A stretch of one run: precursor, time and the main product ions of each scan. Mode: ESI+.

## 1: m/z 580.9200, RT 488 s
• [117.0924,91]
• [175.1341,94]
• [235.0069,45]
• [262.9984,75]
• [337.1064,58]
• [389.2586,66]
• [447.2965,100]
• [505.3419,52]
• [563.3817,89]
• [564.3917,48]

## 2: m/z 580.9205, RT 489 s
• [152.9964,7]
• [162.9813,10]
• [180.9919,46]
• [216.9917,11]
• [219.0078,8]
• [235.0025,32]
• [237.0545,11]
• [244.9883,23]
• [262.9979,100]
• [319.0616,15]

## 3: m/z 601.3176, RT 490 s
• [179.0703,17]
• [259.0371,22]
• [315.1005,49]
• [316.1035,7]
• [471.1810,11]
• [499.2479,16]
• [501.2650,6]
• [527.2438,21]
• [545.2552,17]
• [601.3176,100]

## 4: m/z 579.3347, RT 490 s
• [162.9811,8]
• [180.9918,53]
• [216.9916,9]
• [219.0076,10]
• [235.0030,31]
• [237.0539,10]
• [244.9879,21]
• [262.9978,100]
• [264.0000,11]
• [319.0604,14]

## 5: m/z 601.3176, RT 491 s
• [179.0702,18]
• [259.0375,23]
• [315.1005,50]
• [316.1037,8]
• [443.1864,6]
• [471.1811,11]
• [499.2490,17]
• [527.2436,19]
• [545.2543,16]
• [601.3174,100]

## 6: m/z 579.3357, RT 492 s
• [162.9816,10]
• [180.9919,55]
• [216.9922,12]
• [219.0079,10]
• [235.0029,35]
• [237.0547,9]
• [244.9875,22]
• [262.9980,100]
• [264.0013,9]
• [319.0612,14]

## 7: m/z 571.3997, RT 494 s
• [97.0665,10]
• [115.0774,47]
• [117.0937,12]
• [337.1050,17]
• [387.2378,17]
• [445.2831,9]
• [447.2935,8]
• [561.3741,9]
• [563.3802,8]
• [569.4076,100]

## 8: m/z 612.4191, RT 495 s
• [117.0922,1]
• [157.1006,1]
• [317.1765,1]
• [337.1101,1]
• [393.3565,1]
• [411.3659,1]
• [412.3728,1]
• [609.3862,2]
• [610.4298,1]
• [612.4194,100]

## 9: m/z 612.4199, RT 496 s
• [117.0929,1]
• [175.1354,1]
• [317.1721,1]
• [389.2565,1]
• [393.3560,1]
• [447.3016,1]
• [609.3669,1]
• [609.4171,1]
• [609.9013,1]
• [612.4193,100]

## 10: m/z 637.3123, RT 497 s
• [337.0235,28]
• [337.1104,12]
• [393.0922,46]
• [525.1829,43]
• [526.1935,14]
• [581.2508,100]
• [582.2513,36]
• [583.2508,11]
• [634.4443,19]
• [637.3120,43]

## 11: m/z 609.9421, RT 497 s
• [117.0925,100]
• [175.1354,25]
• [233.1728,38]
• [283.2638,39]
• [389.2541,23]
• [393.3567,34]
• [429.2874,24]
• [505.3416,29]
• [563.3805,30]
• [607.4183,26]

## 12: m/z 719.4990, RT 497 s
• [261.1149,5]
• [337.1098,5]
• [601.3220,5]
• [612.4224,3]
• [715.9803,4]
• [716.4697,24]
• [716.9658,21]
• [717.4732,16]
• [717.9644,6]
• [719.4985,100]

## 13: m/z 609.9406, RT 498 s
• [117.0920,100]
• [175.1362,38]
• [283.2653,93]
• [331.2116,43]
• [337.1067,37]
• [389.2559,49]
• [447.2955,38]
• [505.3434,31]
• [563.3791,41]
• [607.4335,38]

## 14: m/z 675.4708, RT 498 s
• [337.1073,30]
• [365.1395,51]
• [366.1432,4]
• [637.3041,3]
• [671.9472,2]
• [672.4415,42]
• [672.9420,28]
• [673.4447,17]
• [673.9498,4]
• [675.4739,100]

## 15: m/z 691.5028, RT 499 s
• [261.1073,2]
• [337.1057,3]
• [641.3889,1]
• [688.4488,1]
• [689.4414,4]
• [691.5029,100]

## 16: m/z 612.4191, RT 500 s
• [117.0926,1]
• [175.1337,1]
• [283.2650,1]
• [563.3796,1]
• [609.4099,1]
• [612.4189,100]

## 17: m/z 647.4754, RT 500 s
• [337.1082,42]
• [338.1101,4]
• [612.4194,3]
• [644.3940,2]
• [645.4400,4]
• [647.4771,100]

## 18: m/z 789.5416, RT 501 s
• [309.2833,1]
• [310.2866,1]
• [337.1074,2]
• [365.1413,1]
• [475.3264,1]
• [645.3497,1]
• [787.4377,1]
• [787.5132,1]
• [787.5724,1]
• [789.5430,100]

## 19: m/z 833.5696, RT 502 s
• [310.2938,1]
• [829.5825,1]
• [831.4752,3]
• [831.5959,2]
• [831.9747,1]
• [833.5667,100]

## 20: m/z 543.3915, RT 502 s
• [87.0460,2]
• [251.0584,3]
• [337.1071,3]
• [423.2853,1]
• [485.3640,4]
• [489.3437,2]
• [507.3485,15]
• [508.3463,3]
• [541.4130,2]
• [543.3921,100]

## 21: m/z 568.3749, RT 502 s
• [269.1357,3]
• [337.1112,3]
• [507.3481,11]
• [508.3504,6]
• [509.3551,4]
• [531.3381,4]
• [545.3741,15]
• [545.8746,6]
• [546.3718,3]
• [568.3752,100]

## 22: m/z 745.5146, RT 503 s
• [310.2859,1]
• [743.3961,1]
• [743.4879,1]
• [745.5142,100]

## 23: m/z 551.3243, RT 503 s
• [133.0895,3]
• [449.2579,10]
• [450.2603,3]
• [451.2671,6]
• [452.2678,2]
• [477.2536,6]
• [478.2520,2]
• [495.2629,4]
• [549.3704,2]
• [551.3231,100]

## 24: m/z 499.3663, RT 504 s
• [97.0642,2]
• [243.1212,3]
• [497.3798,9]
• [499.3635,100]

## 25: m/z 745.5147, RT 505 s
• [310.2866,1]
• [337.1062,3]
• [411.3715,2]
• [743.4040,1]
• [743.4650,3]
• [743.5128,2]
• [743.9163,2]
• [745.5138,100]

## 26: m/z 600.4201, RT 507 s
• [97.0678,22]
• [115.0769,100]
• [311.1873,40]
• [329.1958,22]
• [365.1368,26]
• [369.2287,29]
• [387.2405,30]
• [389.2574,24]
• [445.2813,32]
• [505.3350,20]

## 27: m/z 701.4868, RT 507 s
• [213.1140,2]
• [233.0835,2]
• [337.1079,3]
• [365.1362,2]
• [698.4419,1]
• [699.4725,3]
• [701.4869,100]

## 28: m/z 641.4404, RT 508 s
• [117.0924,1]
• [305.1586,1]
• [313.1973,1]
• [337.1072,1]
• [639.4037,1]
• [639.4481,1]
• [641.4396,100]

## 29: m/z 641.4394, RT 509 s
• [117.0928,1]
• [175.1342,1]
• [389.2548,1]
• [639.4280,1]
• [641.4392,100]

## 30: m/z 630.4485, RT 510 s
• [117.0934,100]
• [175.1344,66]
• [233.1766,36]
• [255.1592,24]
• [313.2011,33]
• [389.2527,45]
• [447.2978,58]
• [505.3387,52]
• [563.3815,25]
• [621.4221,38]

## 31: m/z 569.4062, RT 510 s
• [133.0865,2]
• [209.1177,2]
• [333.1879,2]
• [337.1100,2]
• [365.1591,1]
• [566.4172,1]
• [566.6164,1]
• [567.3635,4]
• [567.8741,2]
• [569.4075,100]

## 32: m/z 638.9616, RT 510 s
• [117.0937,100]
• [175.1350,37]
• [186.1265,24]
• [233.1765,28]
• [331.2120,34]
• [389.2555,40]
• [447.2968,59]
• [505.3339,31]
• [621.4247,32]
• [637.4418,23]

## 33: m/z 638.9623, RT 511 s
• [117.0927,100]
• [175.1341,64]
• [297.2841,46]
• [309.2827,40]
• [313.2023,46]
• [389.2537,50]
• [447.2959,46]
• [505.3324,40]
• [563.3851,62]
• [621.4169,42]

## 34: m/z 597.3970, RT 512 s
• [117.0910,1]
• [261.1364,2]
• [326.2345,3]
• [337.1099,3]
• [574.3943,10]
• [574.8967,4]
• [594.4357,2]
• [595.3540,1]
• [595.4151,2]
• [597.3949,100]

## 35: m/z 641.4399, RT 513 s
• [117.0929,1]
• [175.1354,1]
• [447.2957,1]
• [505.3375,1]
• [641.4401,100]

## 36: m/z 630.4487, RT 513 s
• [117.0928,100]
• [175.1343,79]
• [233.1767,32]
• [313.2008,48]
• [331.2131,37]
• [389.2543,100]
• [447.2975,85]
• [505.3388,65]
• [563.3810,57]
• [621.4226,42]

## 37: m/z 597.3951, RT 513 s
• [115.0769,3]
• [261.1388,2]
• [321.0699,2]
• [337.1057,2]
• [505.3354,2]
• [574.3925,9]
• [574.8959,4]
• [575.3937,3]
• [595.3547,2]
• [597.3951,100]

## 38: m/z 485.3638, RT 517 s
• [119.0859,1]
• [125.0959,1]
• [173.0959,1]
• [423.3693,1]
• [482.3372,1]
• [483.3654,2]
• [485.3643,100]

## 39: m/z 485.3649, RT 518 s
• [81.0696,1]
• [97.1049,1]
• [125.0966,1]
• [159.1203,1]
• [237.1197,1]
• [425.3461,1]
• [482.3572,1]
• [483.3611,2]
• [485.3651,100]

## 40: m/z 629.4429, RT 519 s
• [115.0776,100]
• [117.0936,22]
• [311.1860,17]
• [387.2424,27]
• [445.2842,21]
• [447.2989,21]
• [503.3231,17]
• [626.4160,37]
• [626.9220,25]
• [627.4183,23]

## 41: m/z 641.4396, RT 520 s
• [115.0777,2]
• [175.1354,1]
• [313.2022,1]
• [325.2025,1]
• [331.2125,1]
• [337.1133,1]
• [590.3878,1]
• [638.4282,1]
• [639.4043,2]
• [641.4411,100]

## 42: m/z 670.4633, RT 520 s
• [117.0925,1]
• [389.2504,1]
• [641.4351,1]
• [667.4564,1]
• [668.9503,1]
• [670.4623,100]

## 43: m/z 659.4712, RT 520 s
• [117.0934,100]
• [175.1349,92]
• [313.2016,31]
• [389.2553,59]
• [447.2988,49]
• [505.3417,45]
• [563.3820,25]
• [621.4230,35]
• [656.4446,41]
• [657.4559,47]

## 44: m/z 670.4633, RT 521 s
• [117.0920,1]
• [175.1373,1]
• [233.1779,1]
• [667.4064,1]
• [668.4500,1]
• [670.4633,100]

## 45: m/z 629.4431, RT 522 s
• [115.0771,18]
• [311.1848,6]
• [387.2388,7]
• [445.2763,6]
• [603.4175,11]
• [604.4225,6]
• [626.4179,100]
• [626.9212,69]
• [627.4218,44]
• [627.9224,10]

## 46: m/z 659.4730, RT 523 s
• [117.0936,100]
• [175.1357,72]
• [233.1780,31]
• [313.2036,35]
• [389.2569,56]
• [447.2993,74]
• [448.3044,23]
• [505.3428,46]
• [563.3823,42]
• [621.4255,32]

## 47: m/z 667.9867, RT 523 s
• [117.0935,100]
• [175.1357,88]
• [186.1257,39]
• [233.1781,76]
• [389.2579,65]
• [447.2975,63]
• [505.3409,56]
• [563.3882,37]
• [621.4269,60]
• [665.4378,52]

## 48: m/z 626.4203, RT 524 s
• [541.0153,10]
• [559.0206,4]
• [603.4175,8]
• [603.9168,4]
• [622.0383,3]
• [623.0397,100]
• [624.0420,25]
• [626.4188,90]

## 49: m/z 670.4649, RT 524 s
• [117.0937,1]
• [175.1350,1]
• [389.2560,1]
• [505.3408,1]
• [670.4644,100]

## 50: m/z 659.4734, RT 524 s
• [117.0934,100]
• [175.1356,72]
• [233.1773,33]
• [313.2027,32]
• [331.2138,37]
• [389.2573,89]
• [447.2991,91]
• [505.3407,66]
• [563.3856,55]
• [621.4257,63]

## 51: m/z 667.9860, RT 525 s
• [117.0929,100]
• [157.1238,30]
• [175.1358,64]
• [186.1257,25]
• [331.2144,41]
• [389.2522,50]
• [447.3014,65]
• [505.3448,43]
• [563.3843,34]
• [621.4298,37]

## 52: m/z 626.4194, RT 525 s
• [541.0181,11]
• [559.0246,4]
• [603.4167,9]
• [603.9170,6]
• [622.0324,4]
• [623.0399,100]
• [624.0433,23]
• [626.4202,78]

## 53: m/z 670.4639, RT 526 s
• [117.0936,1]
• [175.1351,1]
• [389.2581,1]
• [447.2962,1]
• [667.0849,1]
• [667.4287,1]
• [670.4639,100]

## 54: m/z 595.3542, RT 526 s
• [337.1114,5]
• [419.2044,2]
• [465.2207,3]
• [537.2696,4]
• [539.2909,16]
• [593.2780,2]
• [593.3384,27]
• [593.4368,4]
• [593.7084,3]
• [595.3539,100]

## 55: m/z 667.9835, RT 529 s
• [115.0776,100]
• [117.0929,77]
• [175.1349,70]
• [233.1793,46]
• [313.2016,56]
• [337.1086,47]
• [389.2550,77]
• [447.3016,78]
• [621.4178,46]
• [666.4346,48]

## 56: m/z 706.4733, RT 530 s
• [337.1051,4]
• [365.1406,32]
• [366.1399,4]
• [632.4377,5]
• [661.4609,7]
• [661.9638,5]
• [679.4666,3]
• [703.5318,9]
• [704.4880,6]
• [706.4727,100]

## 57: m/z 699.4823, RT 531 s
• [117.0937,1]
• [337.1063,2]
• [459.3354,1]
• [540.4651,2]
• [696.1025,2]
• [696.4337,4]
• [696.7702,2]
• [697.4601,2]
• [697.9672,1]
• [699.4821,100]

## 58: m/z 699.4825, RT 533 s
• [117.0933,1]
• [233.1760,1]
• [311.2983,1]
• [389.2516,1]
• [621.4263,1]
• [696.4380,1]
• [696.7727,1]
• [697.4662,1]
• [697.9672,1]
• [699.4817,100]

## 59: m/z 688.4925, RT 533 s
• [117.0929,100]
• [175.1351,71]
• [233.1778,39]
• [331.2128,31]
• [389.2537,61]
• [447.2960,59]
• [505.3419,54]
• [563.3815,46]
• [621.4279,40]
• [679.4696,34]

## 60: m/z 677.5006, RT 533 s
• [87.0455,15]
• [99.0816,15]
• [108.0874,27]
• [115.0768,17]
• [117.0925,56]
• [157.1235,22]
• [175.1345,39]
• [337.1073,42]
• [365.1394,100]
• [366.1442,22]

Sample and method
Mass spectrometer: maXis
Material: swab
Dataset: International Space Station Swab Testing - Maxis
Keywords: International Space Station, ISS, Swabs, Test
